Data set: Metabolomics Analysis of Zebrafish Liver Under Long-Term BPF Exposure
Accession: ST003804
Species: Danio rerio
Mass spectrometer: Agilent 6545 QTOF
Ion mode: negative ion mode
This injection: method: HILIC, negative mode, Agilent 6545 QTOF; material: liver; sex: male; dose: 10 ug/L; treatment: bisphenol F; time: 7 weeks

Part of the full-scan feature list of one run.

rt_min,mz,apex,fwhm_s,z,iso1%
2.86,195.9,3.0e2,27,-,-
2.87,966.0,3.0e2,66,-,-
2.92,157.1,6.2e2,25,-,-
2.92,143.1,5.0e2,11,-,-
2.96,256.2,3.6e2,12,-,-
2.97,210.0,7.2e2,18,-,-
2.97,115.1,6.9e2,64,-,-
2.97,91.0,6.7e2,14,-,-
2.99,297.2,4.2e2,76,-,-
3.01,196.0,6.3e2,16,-,-
3.01,239.1,3.0e2,9,-,-
3.04,89.0,2.5e3,8,-,-
3.06,157.1,6.0e2,13,-,-
3.07,256.2,3.1e2,12,-,-
3.07,485.1,3.0e2,18,-,-
3.09,143.1,5.2e2,12,-,-
3.09,171.1,4.0e2,13,-,-
3.09,154.0,3.6e2,14,-,-
3.11,89.0,3.2e3,8,-,-
3.14,111.0,5.7e2,12,-,-
3.14,198.0,4.2e2,23,-,-
3.14,372.0,3.2e2,13,-,-
3.16,218.1,1.7e3,22,-,-
3.16,375.1,3.3e2,16,-,-
3.19,560.9,3.3e2,43,-,-
3.19,392.1,3.2e2,15,-,-
3.21,237.1,6.7e2,109,-,-
3.24,157.1,5.7e2,9,-,-
3.29,208.9,5.1e2,70,-,-
3.29,93.0,4.0e2,114,-,-
3.29,145.0,3.4e2,18,-,-
3.29,256.2,3.2e2,7,-,-
3.31,89.0,2.0e3,6,-,-
3.35,177.0,5.1e2,25,-,-
3.37,166.1,3.0e3,174,-,-
3.39,97.0,4.5e2,81,-,-
3.42,157.1,5.1e2,17,-,-
3.50,160.1,5.0e2,25,-,-
3.52,326.0,5.6e2,24,-,-
3.54,125.9,3.3e2,6,-,-
3.57,152.0,1.1e4,27,-,-
3.60,143.1,5.3e2,18,-,-
3.60,123.9,3.1e2,44,-,-
3.62,157.1,4.9e2,9,-,-
3.64,154.0,5.8e2,31,-,-
3.64,153.0,4.8e2,29,-,-
3.67,232.9,3.8e2,35,-,-
3.74,157.1,5.6e2,6,-,-
3.79,229.0,3.1e2,11,-,-
3.82,97.0,4.3e2,21,-,-
3.84,129.0,6.0e2,23,-,-
3.85,157.1,3.8e2,4,-,-
3.87,227.0,7.3e2,16,-,-
3.87,99.0,5.1e2,19,-,-
3.87,164.1,4.7e2,16,-,-
3.87,215.1,3.4e2,27,-,-
3.89,173.0,5.2e2,32,-,-
3.89,184.1,2.9e2,20,-,-
3.92,143.1,4.0e2,6,-,-
3.94,343.1,4.5e2,37,-,-
4.02,162.1,4.8e2,10,-,-
4.03,116.1,1.6e3,9,-,-
4.05,178.1,3.3e3,8,-,-
4.07,169.1,1.6e3,19,-,-
4.08,293.2,5.9e2,99,-,-
4.10,184.1,2.9e2,7,-,-
4.12,267.1,2.5e3,9,1,12
4.12,135.0,1.6e3,9,-,-
4.13,130.1,1.9e3,11,-,-
4.20,560.9,3.8e2,87,-,-
4.20,158.1,3.4e2,8,-,-
4.25,157.1,3.3e2,14,-,-
4.27,320.1,7.5e2,13,-,-
4.27,97.0,3.3e2,8,-,-
4.28,325.2,3.9e2,18,-,-
4.28,174.0,3.5e2,12,-,-
4.30,208.9,3.8e2,13,-,-
4.37,272.9,3.6e2,16,-,-
4.37,232.9,3.5e2,16,-,-
4.40,336.9,4.7e2,18,-,-
4.45,343.1,2.6e3,7,1,26
4.45,141.0,3.8e2,18,-,-
4.47,91.0,2.3e3,24,-,-
4.47,256.1,4.5e2,46,-,-
4.48,302.0,1.2e3,7,-,-
4.50,125.0,1.5e4,22,1,3
4.50,128.0,6.5e3,7,-,-
4.50,196.1,9.8e2,5,-,-
4.50,80.0,3.9e2,17,-,-
4.52,146.0,1.7e3,7,-,-
4.52,138.0,1.3e3,6,-,-
4.52,299.0,1.1e3,23,-,-
4.52,151.0,4.8e2,9,-,-
4.53,189.0,3.0e3,6,-,-
4.53,191.0,7.0e2,9,-,-
4.53,187.1,4.1e2,5,-,-
4.53,139.1,3.7e2,5,-,-
4.55,179.1,1.8e3,7,-,-
4.55,144.0,6.4e2,5,-,-
4.55,203.0,4.7e2,9,-,-
